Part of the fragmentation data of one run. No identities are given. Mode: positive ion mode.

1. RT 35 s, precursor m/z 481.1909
204.0865:11 242.0448:9 261.0884:35 265.1932:9 266.0356:10 331.2173:7 407.3961:18 426.0299:14 431.8063:12 481.1929:100

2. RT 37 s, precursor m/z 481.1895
157.9630:9 249.0789:8 344.0398:11 349.0775:12 382.1113:8 427.0873:9 463.0625:8 463.1750:8 479.2967:12 481.1862:100

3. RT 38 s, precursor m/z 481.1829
120.0797:11 243.0790:10 255.9227:10 283.0656:8 284.1625:9 288.0417:7 310.0489:8 321.0313:7 352.0200:7 481.1861:100

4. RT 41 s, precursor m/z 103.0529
77.0376:8 95.0462:7 103.0526:100

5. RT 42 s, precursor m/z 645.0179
212.9158:27 321.1154:31 375.1928:29 396.0635:27 425.1589:37 486.6902:29 595.9963:27 622.0046:28 643.2316:87 645.0178:100

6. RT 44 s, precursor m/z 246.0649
118.0839:53 176.9340:84 187.0590:65 193.9891:42 211.0267:100 214.0430:72 243.2054:53 246.0611:70

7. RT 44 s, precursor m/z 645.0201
251.0731:30 301.9539:29 445.0489:27 462.9304:27 495.1943:27 514.7283:27 515.5101:32 547.0173:31 643.2454:100 645.0212:48

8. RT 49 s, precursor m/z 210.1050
77.0587:12 87.0418:58 89.0639:8 103.0368:58 107.0731:12 133.0834:23 163.0941:100 164.0981:11 191.0936:6 195.1203:13

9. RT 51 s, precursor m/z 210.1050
87.0434:44 89.0580:27 103.0376:46 107.0679:8 108.0454:8 151.0943:9 163.0942:100 164.1040:7 191.0901:27 195.1206:13

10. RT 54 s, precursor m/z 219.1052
85.0622:9 159.0425:13 159.9930:13 184.0853:7 202.0780:10 202.1031:7 212.9566:18 216.0380:8 217.1021:85 219.1074:100

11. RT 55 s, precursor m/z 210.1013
77.0594:21 87.0403:19 89.0582:48 103.0360:100 103.0707:21 133.0854:22 162.9734:11 163.0934:62 164.0986:14 191.0894:26

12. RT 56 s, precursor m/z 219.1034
130.9639:44 135.0468:32 174.0578:82 176.9335:43 179.0414:30 195.9435:21 202.1052:35 202.1472:23 217.1023:100

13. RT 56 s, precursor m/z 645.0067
141.0449:19 171.9169:19 217.1082:18 227.0960:15 265.8974:17 412.2152:15 463.1848:28 602.0408:20 643.2501:100 645.0080:27

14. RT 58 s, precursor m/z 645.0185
191.1083:31 301.1249:69 379.2841:30 463.1779:31 510.3717:34 574.8647:35 600.1891:38 602.3916:32 632.2227:51 643.2338:100

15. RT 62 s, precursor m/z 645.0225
309.9522:43 368.0164:32 375.2234:38 408.8706:33 481.1869:47 594.8705:30 602.0199:48 642.3273:30 643.2269:85 643.2451:100

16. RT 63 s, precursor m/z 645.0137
170.9925:26 257.0009:37 261.1322:38 314.8746:33 463.2123:41 475.9925:27 555.0875:32 586.4592:27 587.1273:35 643.2448:100

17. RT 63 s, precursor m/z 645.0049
191.0038:65 292.9012:49 365.8446:47 423.3544:47 511.2428:55 515.1387:51 516.9246:41 535.0243:41 583.5220:47 643.2308:100

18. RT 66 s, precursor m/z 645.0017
275.9632:41 331.2174:39 362.7954:28 407.3156:25 465.8102:30 499.2069:29 501.2093:33 545.9575:30 617.9844:29 643.2362:100

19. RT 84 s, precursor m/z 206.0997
81.0685:3 118.0631:13 132.0833:5 133.0877:4 144.0783:9 146.0585:38 159.0883:4 171.0687:4 188.0697:100 189.0755:8

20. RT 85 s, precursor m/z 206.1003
101.0321:4 118.0621:10 132.0779:11 143.0721:4 144.0790:23 146.0574:27 159.0914:16 179.0014:4 188.0694:100 189.0728:5

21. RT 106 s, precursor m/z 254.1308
89.0585:100 103.0374:86 121.0822:39 131.0676:16 133.0840:63 147.0633:17 151.0937:20 177.1098:10 207.1205:46 239.1464:67

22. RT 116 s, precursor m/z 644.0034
239.0210:56 264.9750:52 361.0090:62 399.4708:58 436.7483:76 516.0424:66 540.5801:88 554.1143:72 636.1824:80 640.9937:100

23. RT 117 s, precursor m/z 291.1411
107.0457:7 144.1020:9 176.0608:8 186.0702:7 199.9927:7 227.1948:7 243.1722:8 259.1149:19 271.8092:7 291.1403:100

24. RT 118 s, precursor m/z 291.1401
155.9504:10 161.1339:8 190.9965:10 199.0903:9 217.0951:6 253.9044:12 259.1122:39 260.1189:9 282.9167:12 291.1379:100

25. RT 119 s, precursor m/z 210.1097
117.0559:20 144.9960:25 154.0815:43 168.0670:38 182.0807:34 183.0943:78 194.0843:24 196.0608:35 204.9646:22 210.1133:100

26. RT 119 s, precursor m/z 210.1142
120.0769:18 168.0685:100 168.8298:18 182.0831:13 183.0884:19 186.1149:20 196.0623:41 197.1007:21 207.0647:25

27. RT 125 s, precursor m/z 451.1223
99.0443:7 134.9332:7 168.0650:9 193.1191:9 206.0632:7 293.0301:10 327.0880:9 330.1539:8 449.1382:11 451.1236:100

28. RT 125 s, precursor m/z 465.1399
113.9718:4 199.0830:4 221.0409:6 254.1093:5 309.1320:5 422.3618:5 447.1562:5 462.1526:4 462.9707:5 465.1374:100

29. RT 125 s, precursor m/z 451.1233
221.0931:13 246.9851:9 277.1578:9 287.9355:9 394.9787:11 400.1492:13 407.3494:11 440.8782:9 449.1435:19 451.1184:100

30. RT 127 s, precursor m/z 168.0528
84.9593:4 116.9636:4 117.1489:5 126.0435:28 135.0428:4 139.0505:14 145.0187:4 146.0365:6 155.0435:5 168.0548:100

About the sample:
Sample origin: Homo sapiens
Mass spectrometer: maXis impact HD
This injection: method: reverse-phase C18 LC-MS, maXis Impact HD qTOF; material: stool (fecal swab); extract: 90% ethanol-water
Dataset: American Gut Phase 1 - Metabolomics
MassIVE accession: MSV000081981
